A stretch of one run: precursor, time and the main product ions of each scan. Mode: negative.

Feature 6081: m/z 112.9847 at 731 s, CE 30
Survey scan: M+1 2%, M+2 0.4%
<Mz>68.9946 95.9514 112.9848</Mz>
<rel>100 3 4</rel>

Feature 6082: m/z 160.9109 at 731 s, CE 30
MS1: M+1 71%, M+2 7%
<Mz>66.0086 90.0088 115.9199 116.9198 116.9277 117.9183 118.0150 123.9013 125.8990 160.9111</Mz>
<rel>29 12 100 10 7 13 57 6 13 77</rel>

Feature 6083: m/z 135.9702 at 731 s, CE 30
<Mz>65.0133 65.9972 66.0084 80.9641 87.9994 93.0195 100.9248 109.0510 109.9411 135.9703</Mz>
<rel>34 6 25 18 23 29 6 5 68 100</rel>

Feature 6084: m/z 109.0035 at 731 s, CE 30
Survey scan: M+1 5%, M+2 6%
<Mz>63.9741 65.0134 81.9925 99.9248 109.0035</Mz>
<rel>23 30 100 39 96</rel>

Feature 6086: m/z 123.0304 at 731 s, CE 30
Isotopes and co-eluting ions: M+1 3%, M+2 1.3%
<Mz>63.0786 65.9973 66.8798 79.9558 96.0193</Mz>
<rel>5 19 4 8 100</rel>

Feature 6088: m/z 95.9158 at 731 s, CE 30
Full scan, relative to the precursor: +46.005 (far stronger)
<Mz>79.9561 95.9158</Mz>
<rel>6 100</rel>

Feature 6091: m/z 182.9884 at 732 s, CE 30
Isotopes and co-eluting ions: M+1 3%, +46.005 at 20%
<Mz>68.9946 112.9847</Mz>
<rel>62 100</rel>

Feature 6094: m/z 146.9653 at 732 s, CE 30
<Mz>57.9744 61.9872</Mz>
<rel>6 100</rel>

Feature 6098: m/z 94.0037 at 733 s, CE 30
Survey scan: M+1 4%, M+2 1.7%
<Mz>65.9973 66.0085 67.0006 79.9563 94.0038</Mz>
<rel>14 22 15 13 100</rel>

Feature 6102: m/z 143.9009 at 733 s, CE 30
<Mz>79.9562 80.9945 143.9012</Mz>
<rel>100 3 2</rel>

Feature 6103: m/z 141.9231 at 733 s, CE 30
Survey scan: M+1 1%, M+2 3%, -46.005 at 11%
<Mz>99.9248 100.9250 109.9331 141.9232</Mz>
<rel>100 6 16 8</rel>

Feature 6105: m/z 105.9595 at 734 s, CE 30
<Mz>60.0255 65.0132 70.0440 73.9557 86.8861 105.9595</Mz>
<rel>1 7 1 1 1 100</rel>

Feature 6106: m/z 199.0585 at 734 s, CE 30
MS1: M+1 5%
<Mz>57.9745 61.9872 118.0042 164.9605</Mz>
<rel>3 100 2 5</rel>

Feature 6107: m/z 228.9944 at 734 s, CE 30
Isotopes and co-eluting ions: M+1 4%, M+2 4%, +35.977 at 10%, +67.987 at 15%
<Mz>68.9946 108.0020 112.9847 135.0674 164.9629</Mz>
<rel>32 17 100 17 23</rel>

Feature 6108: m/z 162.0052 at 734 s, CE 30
<Mz>61.9872 66.0085 115.9199 116.9201 118.0151 118.9915</Mz>
<rel>12 45 100 9 68 7</rel>

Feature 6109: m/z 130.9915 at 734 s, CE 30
<Mz>61.9872 65.9973 77.0132 115.9198 130.9917</Mz>
<rel>100 2 2 3 3</rel>

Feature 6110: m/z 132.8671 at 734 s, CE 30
<Mz>65.9973 68.9946 77.0132 78.9371 90.0085 106.0035 112.9845 115.0028 115.9200 132.8672</Mz>
<rel>3 89 3 3 3 5 33 4 52 100</rel>

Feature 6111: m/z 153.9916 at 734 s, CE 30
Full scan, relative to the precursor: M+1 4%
<Mz>68.9944 85.0033 87.9993 96.9592 102.0299 103.9942 124.8516 127.0253 148.9845 153.9916</Mz>
<rel>3 44 100 7 3 6 3 61 3 80</rel>

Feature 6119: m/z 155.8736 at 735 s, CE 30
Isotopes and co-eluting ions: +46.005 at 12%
<Mz>57.9744 66.0085 77.0056 80.9641 85.0032 93.0006 96.9591 108.9895 113.9253 155.8737</Mz>
<rel>100 4 26 38 37 6 6 17 13 85</rel>

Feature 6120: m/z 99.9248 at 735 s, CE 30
<Mz>52.9974 99.9249</Mz>
<rel>1 100</rel>

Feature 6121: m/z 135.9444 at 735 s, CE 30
<Mz>65.0133 65.9973 66.0086 80.9640 87.9991 93.0196 109.0038 109.0513 109.9412 135.9445</Mz>
<rel>33 7 28 24 20 27 5 5 100 30</rel>

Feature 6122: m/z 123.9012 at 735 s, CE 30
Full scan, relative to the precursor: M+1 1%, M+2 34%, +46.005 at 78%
<Mz>54.0001 67.8915 73.9391 79.9562 94.9797 96.0193 96.9591 123.9013</Mz>
<rel>3 2 3 6 15 30 17 100</rel>

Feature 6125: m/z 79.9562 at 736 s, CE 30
<Mz>79.9563</Mz>
<rel>100</rel>

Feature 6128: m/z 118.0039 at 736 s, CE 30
<Mz>66.0086 100.9249 118.0040</Mz>
<rel>100 8 14</rel>

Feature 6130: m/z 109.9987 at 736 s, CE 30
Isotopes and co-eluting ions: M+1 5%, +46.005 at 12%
<Mz>65.9971 66.0084 96.0660 99.9247 109.9987</Mz>
<rel>3 4 1 7 100</rel>

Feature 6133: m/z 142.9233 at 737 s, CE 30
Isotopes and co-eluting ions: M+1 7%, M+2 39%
<Mz>79.9562 99.9248 100.9249</Mz>
<rel>100 13 9</rel>

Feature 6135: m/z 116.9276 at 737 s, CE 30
<Mz>66.0086 86.9422 87.0150 90.0085 96.9222 99.9249 100.9248 114.1451 116.9277</Mz>
<rel>21 1 1 3 1 26 1 1 100</rel>

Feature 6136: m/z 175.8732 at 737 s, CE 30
<Mz>79.9561 95.9157</Mz>
<rel>4 100</rel>

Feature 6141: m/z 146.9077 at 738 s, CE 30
<Mz>57.9745 61.9871 146.9077</Mz>
<rel>6 100 4</rel>

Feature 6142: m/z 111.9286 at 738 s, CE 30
<Mz>63.9613 68.9946 79.9562 95.9514 111.9285</Mz>
<rel>7 100 34 5 7</rel>

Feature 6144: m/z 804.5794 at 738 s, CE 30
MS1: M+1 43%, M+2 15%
<Mz>98.8974 164.9056 181.0764 208.2421 255.2337 281.2502 324.9454 431.9937 478.7640 659.8493</Mz>
<rel>8 18 9 12 67 100 10 18 15 18</rel>

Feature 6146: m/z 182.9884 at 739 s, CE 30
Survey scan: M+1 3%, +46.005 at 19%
<Mz>68.9946 112.9847</Mz>
<rel>63 100</rel>

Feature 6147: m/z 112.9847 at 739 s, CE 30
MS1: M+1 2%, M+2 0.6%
<Mz>68.9946 79.9562 95.9512 112.9850</Mz>
<rel>100 2 4 3</rel>

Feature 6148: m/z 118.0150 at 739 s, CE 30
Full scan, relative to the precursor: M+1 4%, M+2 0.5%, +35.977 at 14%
<Mz>66.0086 100.9250 118.0152</Mz>
<rel>100 6 68</rel>

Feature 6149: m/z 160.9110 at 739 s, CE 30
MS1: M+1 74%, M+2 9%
<Mz>66.0086 90.0087 115.9199 116.9200 116.9278 117.9182 118.0150 125.8990 134.0463 160.9110</Mz>
<rel>28 13 100 14 6 12 36 17 8 71</rel>

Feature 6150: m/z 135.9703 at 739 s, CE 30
<Mz>65.0134 65.9972 66.0086 80.9640 87.9994 93.0196 99.9248 109.0034 109.9411 135.9703</Mz>
<rel>25 12 28 21 17 26 6 4 100 93</rel>

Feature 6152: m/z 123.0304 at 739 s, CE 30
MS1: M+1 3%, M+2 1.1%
<Mz>57.0313 64.0053 65.9972 79.0880 79.9561 94.9799 96.0193</Mz>
<rel>4 6 10 5 23 5 100</rel>

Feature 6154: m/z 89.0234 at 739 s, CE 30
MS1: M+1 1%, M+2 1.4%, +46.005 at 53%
<Mz>52.6716 62.4458 72.0894 72.3879 89.0233</Mz>
<rel>4 5 5 5 100</rel>

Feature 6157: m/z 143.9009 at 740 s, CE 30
<Mz>79.9562 80.9640 80.9945 143.9010</Mz>
<rel>100 2 2 4</rel>

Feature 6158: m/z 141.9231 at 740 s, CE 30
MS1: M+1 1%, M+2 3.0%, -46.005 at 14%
<Mz>99.9248 100.9249 109.9330 141.9231</Mz>
<rel>100 7 13 7</rel>

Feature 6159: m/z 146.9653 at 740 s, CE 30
<Mz>57.9745 61.9871</Mz>
<rel>5 100</rel>

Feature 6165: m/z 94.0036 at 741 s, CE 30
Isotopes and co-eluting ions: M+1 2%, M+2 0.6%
<Mz>65.9973 66.0086 79.9561 94.0036</Mz>
<rel>20 26 23 100</rel>

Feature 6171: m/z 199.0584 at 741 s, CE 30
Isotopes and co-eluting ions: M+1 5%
<Mz>61.9871 164.9591</Mz>
<rel>100 2</rel>

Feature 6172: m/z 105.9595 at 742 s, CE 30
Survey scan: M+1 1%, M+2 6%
<Mz>65.0132 88.9113 105.9595</Mz>
<rel>7 1 100</rel>

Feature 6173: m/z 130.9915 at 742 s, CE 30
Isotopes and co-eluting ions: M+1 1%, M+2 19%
<Mz>61.9872 115.9200</Mz>
<rel>100 2</rel>

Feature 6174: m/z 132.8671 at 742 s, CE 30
<Mz>65.9973 68.9946 71.0128 77.0133 79.9560 106.0036 112.9844 115.0029 115.9199 132.8672</Mz>
<rel>6 100 3 4 4 5 31 6 56 94</rel>

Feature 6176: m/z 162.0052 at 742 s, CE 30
<Mz>61.9871 66.0086 115.9199 116.9199 118.0151 118.9917</Mz>
<rel>11 37 100 8 48 5</rel>

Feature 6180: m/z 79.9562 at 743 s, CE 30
<Mz>79.9563</Mz>
<rel>100</rel>

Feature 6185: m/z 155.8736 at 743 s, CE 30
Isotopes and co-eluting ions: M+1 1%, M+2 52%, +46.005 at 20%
<Mz>57.9745 77.0055 79.9561 80.9641 85.0034 93.0008 96.9591 108.9898 113.9256 155.8738</Mz>
<rel>100 24 10 37 33 5 5 10 11 90</rel>

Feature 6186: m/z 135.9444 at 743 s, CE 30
<Mz>65.0133 65.9973 66.0086 80.9640 87.9992 93.0197 99.9250 109.0511 109.9411 135.9444</Mz>
<rel>24 8 21 15 13 23 4 3 100 36</rel>

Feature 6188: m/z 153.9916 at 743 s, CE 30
<Mz>50.0679 66.0084 69.9842 85.0033 87.9993 96.9591 102.0301 103.9944 127.0254 153.9917</Mz>
<rel>2 5 2 65 100 6 4 5 90 89</rel>

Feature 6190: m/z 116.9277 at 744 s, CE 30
<Mz>66.0086 90.0086 99.9248 100.9248 116.9277</Mz>
<rel>15 3 23 1 100</rel>

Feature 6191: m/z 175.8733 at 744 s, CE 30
<Mz>79.9562 95.9157</Mz>
<rel>4 100</rel>

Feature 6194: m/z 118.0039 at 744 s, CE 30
<Mz>66.0086 100.9248 118.0039</Mz>
<rel>100 9 14</rel>

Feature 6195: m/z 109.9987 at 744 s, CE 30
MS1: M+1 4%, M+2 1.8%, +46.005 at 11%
<Mz>54.0037 65.9974 66.0086 68.9567 99.9250 109.9987</Mz>
<rel>1 2 2 1 7 100</rel>

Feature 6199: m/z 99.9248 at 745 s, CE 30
<Mz>99.9248</Mz>
<rel>100</rel>

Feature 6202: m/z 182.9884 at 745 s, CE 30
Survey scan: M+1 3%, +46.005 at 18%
<Mz>68.9946 112.9847</Mz>
<rel>61 100</rel>

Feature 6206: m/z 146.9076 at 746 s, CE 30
<Mz>57.9745 61.9871 146.9079</Mz>
<rel>7 100 5</rel>

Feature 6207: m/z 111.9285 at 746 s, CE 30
<Mz>63.9612 68.9946 79.9562 95.9512 111.9286</Mz>
<rel>9 100 56 6 9</rel>

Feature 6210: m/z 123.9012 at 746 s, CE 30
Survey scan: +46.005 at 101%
<Mz>65.9973 79.9562 94.9798 96.0194 96.9591 123.9014</Mz>
<rel>18 8 9 42 32 100</rel>

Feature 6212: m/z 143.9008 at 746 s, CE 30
<Mz>79.9562 80.9641 80.9947 143.9010</Mz>
<rel>100 2 2 4</rel>

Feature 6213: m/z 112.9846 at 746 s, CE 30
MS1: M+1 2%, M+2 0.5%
<Mz>68.9946 79.9563 95.9513 112.9849</Mz>
<rel>100 2 6 4</rel>

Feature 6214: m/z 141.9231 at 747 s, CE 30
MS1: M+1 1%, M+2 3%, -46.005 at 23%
<Mz>99.9248 100.9249 109.9330 141.9232</Mz>
<rel>100 6 12 7</rel>

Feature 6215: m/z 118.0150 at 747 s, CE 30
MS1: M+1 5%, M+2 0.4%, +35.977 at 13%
<Mz>66.0085 100.9250 118.0151</Mz>
<rel>100 7 75</rel>

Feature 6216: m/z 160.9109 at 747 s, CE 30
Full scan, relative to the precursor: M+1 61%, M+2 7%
<Mz>66.0085 90.0087 115.9198 116.9199 117.9180 118.0151 123.9011 125.8990 134.0464 160.9110</Mz>
<rel>27 11 100 13 10 47 9 17 9 80</rel>

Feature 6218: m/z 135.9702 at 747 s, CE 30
<Mz>65.0134 65.9975 66.0086 80.9640 87.9995 93.0196 105.9595 109.0508 109.9411 135.9703</Mz>
<rel>19 3 20 17 14 15 4 4 100 76</rel>

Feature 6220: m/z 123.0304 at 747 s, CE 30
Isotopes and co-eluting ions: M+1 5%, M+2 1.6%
<Mz>64.0053 65.9973 79.9562 94.9794 96.0193</Mz>
<rel>5 9 11 6 100</rel>

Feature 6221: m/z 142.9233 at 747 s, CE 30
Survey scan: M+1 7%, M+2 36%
<Mz>79.9562 99.9248 100.9250</Mz>
<rel>100 12 9</rel>

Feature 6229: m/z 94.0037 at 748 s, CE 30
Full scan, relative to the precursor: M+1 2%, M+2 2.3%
<Mz>65.9974 66.0084 67.0006 69.9719 79.9563 94.0037</Mz>
<rel>13 27 15 9 27 100</rel>

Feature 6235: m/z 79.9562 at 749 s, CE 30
<Mz>79.9562</Mz>
<rel>100</rel>

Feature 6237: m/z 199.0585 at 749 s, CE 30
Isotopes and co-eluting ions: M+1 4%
<Mz>57.9744 61.9871</Mz>
<rel>3 100</rel>

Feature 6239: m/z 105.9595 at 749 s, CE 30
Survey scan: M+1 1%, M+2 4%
<Mz>65.0133 65.0204 105.9595</Mz>
<rel>6 1 100</rel>

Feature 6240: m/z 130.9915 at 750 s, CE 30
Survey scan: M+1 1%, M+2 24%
<Mz>61.9872 115.9203 130.9921</Mz>
<rel>100 2 3</rel>

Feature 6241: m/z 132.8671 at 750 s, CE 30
<Mz>68.9946 71.0127 76.0509 79.9561 90.0086 106.0036 112.9849 115.0028 115.9199 132.8673</Mz>
<rel>100 3 3 4 19 15 33 6 70 95</rel>

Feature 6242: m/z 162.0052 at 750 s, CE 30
<Mz>61.9872 66.0086 115.9199 116.9202 118.0151 118.9917</Mz>
<rel>11 40 100 8 63 4</rel>

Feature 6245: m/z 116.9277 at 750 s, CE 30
<Mz>66.0086 90.0086 99.9248 100.9248 116.9276</Mz>
<rel>16 3 24 1 100</rel>

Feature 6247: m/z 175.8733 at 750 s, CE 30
<Mz>79.9562 95.9158</Mz>
<rel>4 100</rel>

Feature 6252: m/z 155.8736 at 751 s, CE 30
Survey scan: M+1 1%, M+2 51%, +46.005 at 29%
<Mz>57.9745 66.0085 77.0055 79.9562 80.9640 85.0033 93.0005 108.9898 113.9254 155.8737</Mz>
<rel>100 6 16 5 33 32 5 12 11 85</rel>

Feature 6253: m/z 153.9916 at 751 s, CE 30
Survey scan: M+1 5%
<Mz>66.0087 68.9946 85.0032 87.9993 96.9591 114.9011 127.0255 153.9918</Mz>
<rel>6 4 53 100 13 3 67 81</rel>

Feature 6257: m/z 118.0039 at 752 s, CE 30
<Mz>66.0086 100.9249 118.0040</Mz>
<rel>100 7 17</rel>

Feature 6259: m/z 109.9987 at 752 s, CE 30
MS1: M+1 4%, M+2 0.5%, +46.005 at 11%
<Mz>65.9973 66.0085 70.0185 99.9248 109.9987</Mz>
<rel>3 2 1 7 100</rel>

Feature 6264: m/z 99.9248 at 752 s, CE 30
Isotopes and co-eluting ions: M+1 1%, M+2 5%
<Mz>84.6808 92.6282 99.9248</Mz>
<rel>1 1 100</rel>

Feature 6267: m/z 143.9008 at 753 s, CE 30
<Mz>79.9562 80.9641 143.9007</Mz>
<rel>100 3 3</rel>

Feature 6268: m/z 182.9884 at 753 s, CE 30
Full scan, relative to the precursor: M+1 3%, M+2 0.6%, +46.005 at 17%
<Mz>68.9946 112.9847</Mz>
<rel>61 100</rel>

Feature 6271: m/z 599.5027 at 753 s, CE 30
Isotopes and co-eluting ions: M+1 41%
<Mz>61.9872</Mz>
<rel>100</rel>

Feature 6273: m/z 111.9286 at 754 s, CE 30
<Mz>63.9613 68.9946 79.9562 95.9513 111.9286</Mz>
<rel>11 100 51 8 13</rel>

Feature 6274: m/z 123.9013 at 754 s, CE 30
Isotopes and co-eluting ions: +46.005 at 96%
<Mz>58.0106 65.9972 79.9563 94.9798 96.0194 96.9591 115.8972 123.9013</Mz>
<rel>3 8 7 20 34 24 3 100</rel>

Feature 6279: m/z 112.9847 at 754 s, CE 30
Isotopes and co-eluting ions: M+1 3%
<Mz>68.9946 95.9514 112.9845</Mz>
<rel>100 7 3</rel>

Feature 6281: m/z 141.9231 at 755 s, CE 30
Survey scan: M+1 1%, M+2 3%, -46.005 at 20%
<Mz>99.9249 100.9249 109.9331 141.9232</Mz>
<rel>100 5 14 7</rel>

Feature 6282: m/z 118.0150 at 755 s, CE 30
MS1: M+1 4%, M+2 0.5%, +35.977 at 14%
<Mz>66.0086 100.9248 118.0152</Mz>
<rel>100 8 73</rel>

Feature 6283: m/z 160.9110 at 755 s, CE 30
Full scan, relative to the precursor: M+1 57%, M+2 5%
<Mz>66.0086 90.0087 115.9199 116.9199 117.9179 118.0151 123.9013 125.8994 134.0467 160.9111</Mz>
<rel>41 12 89 19 15 54 13 20 10 100</rel>

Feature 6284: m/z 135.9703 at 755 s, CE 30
<Mz>65.0133 66.0086 80.9640 87.9992 93.0198 109.9412 135.9703</Mz>
<rel>6 7 4 4 6 100 29</rel>

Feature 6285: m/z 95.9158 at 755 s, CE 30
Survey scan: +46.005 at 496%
<Mz>79.9562 95.9158</Mz>
<rel>4 100</rel>

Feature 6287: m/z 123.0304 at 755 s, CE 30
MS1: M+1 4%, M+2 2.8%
<Mz>64.0054 65.9972 79.9564 94.9799 96.0195</Mz>
<rel>9 7 5 6 100</rel>

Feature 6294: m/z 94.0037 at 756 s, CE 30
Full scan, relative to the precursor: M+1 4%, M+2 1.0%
<Mz>65.9974 66.0085 67.0007 79.9562 94.0037</Mz>
<rel>18 52 13 74 100</rel>

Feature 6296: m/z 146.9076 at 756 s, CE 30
<Mz>57.9745 61.9872 146.9080</Mz>
<rel>8 100 5</rel>

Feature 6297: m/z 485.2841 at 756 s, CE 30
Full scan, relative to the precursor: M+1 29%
<Mz>79.9561 88.0628 107.9124 123.8986 143.9013 164.9580 209.9842 236.2332 341.3472 485.2852</Mz>
<rel>32 5 5 5 7 9 5 5 9 100</rel>

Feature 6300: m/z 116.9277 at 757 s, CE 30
<Mz>66.0086 90.0087 99.9248 100.9251 116.9277</Mz>
<rel>15 3 23 2 100</rel>

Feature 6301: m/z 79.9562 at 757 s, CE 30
<Mz>79.9562</Mz>
<rel>100</rel>

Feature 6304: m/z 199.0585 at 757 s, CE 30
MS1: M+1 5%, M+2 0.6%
<Mz>61.9872 164.9560 165.0042</Mz>
<rel>100 3 2</rel>

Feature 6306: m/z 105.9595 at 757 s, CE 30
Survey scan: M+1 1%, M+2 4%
<Mz>50.9829 65.0131 105.9595</Mz>
<rel>1 6 100</rel>

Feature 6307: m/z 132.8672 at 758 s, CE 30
<Mz>58.9167 68.9945 77.0131 87.0268 90.0087 106.0038 106.0402 112.9845 115.9200 132.8672</Mz>
<rel>2 85 5 3 6 4 7 29 35 100</rel>

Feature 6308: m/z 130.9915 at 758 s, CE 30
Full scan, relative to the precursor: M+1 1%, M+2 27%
<Mz>61.9872 115.9200 130.9921</Mz>
<rel>100 7 2</rel>

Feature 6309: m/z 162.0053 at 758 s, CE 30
<Mz>61.9872 66.0086 115.9199 116.9199 118.0151 118.9917</Mz>
<rel>11 44 100 9 77 7</rel>

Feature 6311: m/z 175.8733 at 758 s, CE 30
<Mz>79.9562 95.9157</Mz>
<rel>4 100</rel>

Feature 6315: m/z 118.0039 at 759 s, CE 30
<Mz>66.0086 100.9249 118.0040</Mz>
<rel>100 6 15</rel>

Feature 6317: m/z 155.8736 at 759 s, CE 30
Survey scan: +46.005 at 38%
<Mz>57.9745 66.0086 77.0055 79.9562 80.9641 85.0034 93.0005 108.9899 113.9254 155.8738</Mz>
<rel>100 12 21 5 46 33 11 11 12 93</rel>

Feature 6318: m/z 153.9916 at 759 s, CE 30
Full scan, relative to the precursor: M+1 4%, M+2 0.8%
<Mz>52.0756 66.0084 85.0033 87.9993 96.9590 103.9948 127.0252 131.8526 153.9917</Mz>
<rel>2 6 53 100 5 4 61 3 88</rel>

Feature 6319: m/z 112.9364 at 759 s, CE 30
<Mz>68.9946 79.9562 95.9512 112.9365</Mz>
<rel>100 2 8 2</rel>

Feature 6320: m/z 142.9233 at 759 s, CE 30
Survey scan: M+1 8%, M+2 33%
<Mz>79.9562 99.9249 100.9250</Mz>
<rel>100 7 5</rel>

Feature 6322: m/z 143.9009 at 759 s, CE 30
<Mz>79.9562 80.9641 143.9010</Mz>
<rel>100 2 3</rel>

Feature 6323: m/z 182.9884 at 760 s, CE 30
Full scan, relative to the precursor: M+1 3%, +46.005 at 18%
<Mz>68.9946 112.9847</Mz>
<rel>57 100</rel>

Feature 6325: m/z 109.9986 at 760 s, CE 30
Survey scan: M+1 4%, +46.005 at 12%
<Mz>63.9834 65.9972 66.0085 66.0120 68.0792 84.0953 99.9247 109.9987</Mz>
<rel>1 3 3 1 1 1 4 100</rel>

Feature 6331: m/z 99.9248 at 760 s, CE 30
<Mz>98.9484 98.9548 99.9248</Mz>
<rel>2 1 100</rel>

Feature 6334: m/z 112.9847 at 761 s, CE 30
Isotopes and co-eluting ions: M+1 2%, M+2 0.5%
<Mz>68.9946 79.9563 95.9513 112.9846</Mz>
<rel>100 2 9 3</rel>

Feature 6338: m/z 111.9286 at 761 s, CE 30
<Mz>63.9613 68.9946 79.9563 95.9513 111.9286</Mz>
<rel>15 100 63 12 14</rel>

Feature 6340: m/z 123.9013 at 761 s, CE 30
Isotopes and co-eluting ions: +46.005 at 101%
<Mz>59.8960 65.9973 71.0952 79.9563 94.9798 96.0193 96.9590 123.9013</Mz>
<rel>3 14 3 11 11 29 23 100</rel>

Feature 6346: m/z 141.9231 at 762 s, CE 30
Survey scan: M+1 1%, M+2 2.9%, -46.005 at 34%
<Mz>99.9248 100.9250 109.9331 141.9230</Mz>
<rel>100 7 12 7</rel>

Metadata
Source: Homo sapiens
Instrument: Thermo Q Exactive Orbitrap
Strain: 5637 bladder cancer cell line
Method: negative mode, reversed phase
Time: 24 h
Material: cultured cells
Sample: treatment: Hypoxia plus glucose restriction; sample source: T24 cells
Study: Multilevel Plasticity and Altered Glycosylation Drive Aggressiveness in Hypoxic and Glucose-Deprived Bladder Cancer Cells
